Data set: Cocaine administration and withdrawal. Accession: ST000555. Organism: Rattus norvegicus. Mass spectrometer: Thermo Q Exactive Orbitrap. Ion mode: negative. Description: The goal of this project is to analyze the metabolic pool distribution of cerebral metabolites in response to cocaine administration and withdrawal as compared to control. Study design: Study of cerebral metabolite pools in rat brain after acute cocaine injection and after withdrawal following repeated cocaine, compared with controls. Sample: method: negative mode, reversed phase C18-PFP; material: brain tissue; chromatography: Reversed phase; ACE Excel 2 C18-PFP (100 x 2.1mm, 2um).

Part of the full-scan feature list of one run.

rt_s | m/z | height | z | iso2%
63 | 181.0 | 1.6e5 | 1 | -
63 | 111.0 | 9.0e4 | - | -
63 | 363.0 | 5.0e4 | 1 | -
63 | 243.1 | 6.6e4 | 1 | -
63 | 366.1 | 6.5e4 | 1 | 7
64 | 192.0 | 1.0e5 | 1 | 3
65 | 151.0 | 6.6e5 | 1 | 4
65 | 303.0 | 4.0e4 | 1 | -
66 | 148.0 | 2.2e5 | 1 | -
66 | 979.1 | 1.4e5 | 1 | 14
66 | 349.2 | 8.0e4 | 1 | 5
66 | 976.0 | 8.6e4 | 1 | 26
67 | 357.1 | 4.3e4 | - | -
68 | 755.2 | 1.7e5 | 1 | 6
68 | 122.0 | 5.9e4 | 1 | -
68 | 377.2 | 4.9e4 | 1 | -
69 | 827.1 | 1.1e6 | 1 | 9
69 | 183.0 | 6.8e4 | - | -
69 | 165.0 | 4.0e4 | 1 | -
71 | 299.1 | 4.8e4 | 1 | -
72 | 346.1 | 4.4e4 | 1 | 3
75 | 963.0 | 6.5e4 | 1 | 13
75 | 168.0 | 6.3e4 | 1 | -
75 | 135.0 | 9.9e4 | 1 | -
78 | 989.1 | 1.2e6 | 1 | 12
79 | 223.1 | 3.9e4 | 1 | -
79 | 242.0 | 1.8e5 | 1 | 2
83 | 737.2 | 9.9e4 | 1 | 8
83 | 236.1 | 9.5e4 | 1 | -
83 | 130.0 | 6.9e5 | 1 | 1
83 | 818.4 | 4.3e5 | 1 | 2
83 | 737.5 | 1.6e5 | 1 | 5
83 | 344.1 | 4.9e4 | 1 | -
83 | 883.8 | 3.9e4 | - | -
84 | 899.4 | 3.8e5 | 1 | 4
84 | 278.1 | 3.2e5 | 1 | 2
84 | 980.5 | 2.6e5 | 1 | 5
84 | 557.0 | 2.2e5 | 1 | 5
85 | 318.0 | 8.2e4 | 1 | 7
85 | 521.9 | 1.4e5 | 1 | 9
86 | 243.0 | 9.7e5 | 1 | 2
86 | 111.0 | 5.1e5 | - | -
86 | 487.0 | 4.9e5 | 1 | 4
86 | 344.1 | 5.4e4 | 1 | -
86 | 587.8 | 5.2e4 | 1 | -
86 | 133.0 | 8.0e5 | 1 | 1
86 | 393.1 | 8.6e4 | 1 | 9
86 | 377.0 | 6.6e4 | 1 | -
87 | 130.0 | 1.0e6 | 1 | -
87 | 374.1 | 6.9e4 | 1 | -
87 | 179.0 | 4.9e4 | 1 | -
87 | 462.0 | 7.6e4 | 1 | 11
87 | 310.0 | 8.7e4 | 1 | 7
88 | 218.1 | 1.7e6 | 1 | 2
88 | 437.0 | 4.0e5 | 1 | 4
88 | 232.1 | 6.2e4 | 1 | 6
88 | 476.1 | 3.8e4 | 1 | 8
89 | 257.1 | 5.3e4 | 1 | -
89 | 501.2 | 5.3e4 | 1 | -
89 | 384.2 | 9.4e4 | 1 | -
89 | 204.0 | 6.5e4 | 1 | -
90 | 247.1 | 8.5e4 | 1 | 6
91 | 443.2 | 2.6e5 | 1 | 6
91 | 167.0 | 4.8e4 | 1 | -
92 | 314.2 | 7.4e4 | 1 | -
92 | 216.1 | 4.3e4 | 1 | -
93 | 405.2 | 2.3e5 | 1 | 4
94 | 673.1 | 1.2e5 | 1 | 6
94 | 267.1 | 2.5e6 | 1 | 2
94 | 534.9 | 4.1e5 | 1 | 5
94 | 802.8 | 2.7e5 | 1 | 10
94 | 275.2 | 1.4e5 | 1 | 3
94 | 135.1 | 6.5e4 | 1 | -
94 | 802.2 | 4.3e4 | - | -
95 | 429.2 | 7.3e4 | 1 | 5
95 | 697.0 | 5.5e4 | 1 | 10
96 | 283.1 | 1.6e5 | 1 | 2
96 | 380.2 | 1.3e5 | 1 | 4
97 | 282.1 | 7.2e5 | - | -
97 | 412.2 | 9.5e4 | 1 | 7
97 | 847.9 | 7.0e4 | 1 | 12
97 | 170.0 | 6.0e4 | - | -
97 | 694.9 | 4.0e4 | 1 | -
97 | 203.0 | 9.7e4 | 1 | 10
97 | 565.1 | 4.9e4 | 1 | -
100 | 344.0 | 6.3e4 | 1 | 5
101 | 210.1 | 1.2e5 | 1 | 2
101 | 274.1 | 8.3e4 | 1 | -
101 | 933.4 | 4.1e4 | 1 | -
101 | 192.1 | 4.1e4 | 1 | -
102 | 176.1 | 5.5e4 | 1 | 2
102 | 250.1 | 4.4e4 | 1 | -
103 | 369.1 | 1.4e5 | 1 | -
103 | 314.1 | 6.1e4 | 1 | -
106 | 416.2 | 1.1e5 | 1 | 14
106 | 279.1 | 5.4e4 | 1 | -
107 | 426.2 | 5.5e4 | 1 | 7
107 | 208.1 | 4.4e4 | 1 | -
107 | 267.1 | 4.0e4 | 1 | 10
108 | 369.1 | 1.6e5 | 1 | 4
